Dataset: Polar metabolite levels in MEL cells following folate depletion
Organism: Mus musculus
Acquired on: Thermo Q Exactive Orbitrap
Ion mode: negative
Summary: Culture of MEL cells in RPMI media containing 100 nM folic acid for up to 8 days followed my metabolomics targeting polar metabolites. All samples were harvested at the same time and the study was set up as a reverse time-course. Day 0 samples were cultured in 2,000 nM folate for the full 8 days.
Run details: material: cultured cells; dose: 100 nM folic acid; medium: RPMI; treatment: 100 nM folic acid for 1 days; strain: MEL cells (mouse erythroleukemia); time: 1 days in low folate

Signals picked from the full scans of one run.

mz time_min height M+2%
846.595 1.69 1.6e6 18
861.557 1.69 8.6e5 -
790.530 1.69 7.7e5 -
887.571 1.69 6.3e5 22
844.579 1.69 6.3e5 -
738.514 1.69 6.3e5 26
313.079 1.69 6.1e5 -
283.265 1.71 9.1e6 2
325.185 1.71 5.1e6 5
311.170 1.71 4.3e6 5
297.154 1.71 1.7e6 -
343.323 1.71 7.9e5 -
806.598 1.71 6.4e5 11
315.291 1.73 2.6e6 -
281.249 1.73 2.5e6 -
265.148 1.73 2.0e6 6
341.307 1.73 8.7e5 -
255.234 1.76 1.7e7 1
298.944 1.76 1.2e7 4
374.246 1.76 7.5e6 2
361.134 1.76 9.3e5 -
389.329 1.76 5.4e5 -
205.160 1.78 2.5e6 -
227.202 1.78 1.4e6 -
299.260 1.78 1.1e6 -
89.025 1.78 6.6e5 -
239.060 1.80 1.3e6 -
293.177 1.83 7.3e6 2
297.148 1.83 5.7e6 2
291.125 1.83 6.7e5 -
277.145 1.83 5.8e5 -
597.307 1.85 1.2e6 -
599.323 1.85 1.1e6 6
199.171 1.85 1.1e6 -
269.140 1.88 9.2e5 -
185.155 1.92 1.0e6 -
582.344 1.92 1.0e6 -
542.348 1.92 5.6e5 -
556.329 1.95 2.3e6 5
498.291 1.95 8.2e5 -
157.124 1.97 9.1e6 -
165.041 1.97 5.1e6 6
171.140 2.00 2.1e7 -
270.118 2.00 7.6e5 -
228.197 2.00 6.4e5 -
221.083 2.02 1.6e6 -
94.981 2.04 1.1e7 -
143.108 2.04 8.7e6 -
448.308 2.07 8.9e5 -
242.177 2.09 3.5e6 -
291.182 2.09 9.3e5 -
195.103 2.12 6.7e5 -
151.113 2.12 5.4e5 -
129.092 2.14 6.3e6 -
241.085 2.19 5.6e6 2
237.125 2.19 1.3e6 -
187.008 2.19 1.2e6 5
254.698 2.19 1.2e6 -
231.124 2.19 8.4e5 -
378.243 2.19 7.9e5 -
185.028 2.21 9.5e6 4
115.077 2.21 9.1e6 -
202.109 2.24 8.7e5 -
207.013 2.28 8.3e5 -
129.056 2.33 9.0e6 1
166.055 2.36 8.9e5 -
94.981 2.48 9.5e6 -
171.013 2.58 1.2e6 -
166.055 2.58 8.8e5 -
91.022 2.60 2.8e6 3
83.014 2.75 6.6e5 -
135.945 2.77 1.6e6 -
144.031 2.87 8.7e5 -
101.061 2.97 9.0e5 -
129.020 3.01 1.4e6 -
121.041 3.06 1.1e6 -
166.055 3.09 9.6e5 -
121.030 3.11 8.0e6 1
353.050 3.23 4.2e6 4
116.960 3.23 5.7e5 -
166.055 3.26 9.6e5 -
111.009 3.26 6.1e5 -
89.025 3.43 9.5e5 -
94.981 3.53 1.1e7 -
111.009 3.58 8.0e5 -
87.045 3.58 6.5e5 -
111.020 3.65 1.1e6 -
116.960 3.65 5.5e5 -
168.067 3.67 1.3e6 -
94.981 3.82 1.1e7 -
111.009 3.87 9.6e5 -
89.025 3.87 6.9e5 -
94.981 3.94 1.1e7 -
135.945 3.99 1.0e6 -
95.980 3.99 6.2e5 -
166.055 4.14 1.1e6 -
95.980 4.14 6.2e5 -
122.968 4.14 5.8e5 -
111.009 4.16 1.0e6 -
94.981 4.19 1.2e7 -
178.051 4.29 3.9e6 -
95.980 4.31 6.1e5 -
87.009 4.36 1.0e6 -
103.004 4.36 6.5e5 -
75.009 4.38 7.6e5 -
135.945 4.41 9.5e5 -
132.013 4.43 1.1e6 -
94.981 4.48 1.2e7 -
218.104 4.48 3.7e6 -
87.009 4.48 1.2e6 -
73.030 4.58 5.5e5 -
94.981 4.60 1.1e7 -
117.020 4.63 2.4e6 -
172.958 4.63 1.2e6 -
221.031 4.63 8.0e5 -
89.025 4.65 2.4e6 -
189.005 4.70 1.8e6 2
115.071 4.70 1.0e6 -
379.017 4.70 9.7e5 -
161.010 4.70 8.9e5 -
130.051 4.80 5.9e5 5
174.099 4.92 9.6e6 -
164.072 4.92 4.9e6 1
170.092 4.92 8.2e5 -
173.096 4.92 7.3e5 -
85.030 4.92 6.2e5 -
135.945 4.96 8.0e5 -
94.981 5.04 1.1e7 -
76.970 5.11 5.7e5 -
166.055 5.13 1.1e6 -
95.980 5.13 6.1e5 -
99.009 5.21 5.7e5 -
100.986 5.23 1.9e6 -
111.009 5.23 1.3e6 -
82.954 5.23 1.1e6 -
256.971 5.26 7.0e5 31
116.960 5.28 5.6e5 -
137.105 5.30 7.9e5 -
89.025 5.33 1.6e7 -
90.028 5.40 9.1e5 -
89.025 5.47 4.4e7 -
166.055 5.52 1.1e6 -
130.088 5.55 2.7e7 -
137.105 5.55 7.6e6 -
131.091 5.55 1.9e6 -
294.994 5.55 7.0e5 -
99.009 5.57 5.6e5 -
111.009 5.59 1.4e6 -
166.055 5.59 1.0e6 -
89.025 5.62 6.5e7 -
128.036 5.71 1.5e6 -
89.025 5.79 6.8e7 -
85.030 5.83 7.1e5 -
173.010 5.86 8.5e5 -
90.028 5.93 2.4e6 -
125.047 5.93 5.6e5 -
111.009 5.95 1.7e6 -
160.062 5.95 1.2e6 -
137.105 5.98 4.4e6 -
128.036 6.00 2.8e6 -
221.013 6.02 1.1e6 -
90.028 6.10 2.0e6 -
85.030 6.10 1.1e6 -
142.999 6.12 1.1e6 -
145.015 6.17 9.0e5 -
112.988 6.19 2.1e6 -
85.030 6.24 1.7e6 -
130.023 6.24 1.3e6 -
194.992 6.26 5.7e5 -
129.020 6.31 2.4e7 -
347.027 6.31 4.2e6 -
99.009 6.31 3.0e6 -
90.028 6.31 2.4e6 -
188.046 6.31 1.7e6 -
288.042 6.31 1.3e6 -
87.009 6.31 6.7e5 -
364.053 6.31 6.4e5 -
101.025 6.31 5.9e5 -
263.041 6.31 5.6e5 -
190.036 6.34 4.9e6 -
111.009 6.34 4.3e6 -
112.988 6.34 2.6e6 -
391.034 6.34 1.9e6 -
85.030 6.34 1.8e6 -
228.994 6.34 1.7e6 -
102.020 6.34 1.3e6 -
192.024 6.34 1.1e6 -
381.032 6.36 6.9e5 -
383.048 6.38 3.7e6 5
365.038 6.38 1.4e6 5
203.083 6.38 7.8e5 -
348.030 6.38 6.4e5 -
173.010 6.41 8.7e6 1
289.038 6.41 5.3e6 2
147.030 6.41 5.1e6 -
187.042 6.43 2.6e7 -
233.031 6.43 9.3e6 2
186.046 6.43 6.1e6 -
221.013 6.43 1.1e6 -
154.058 6.46 1.5e6 -
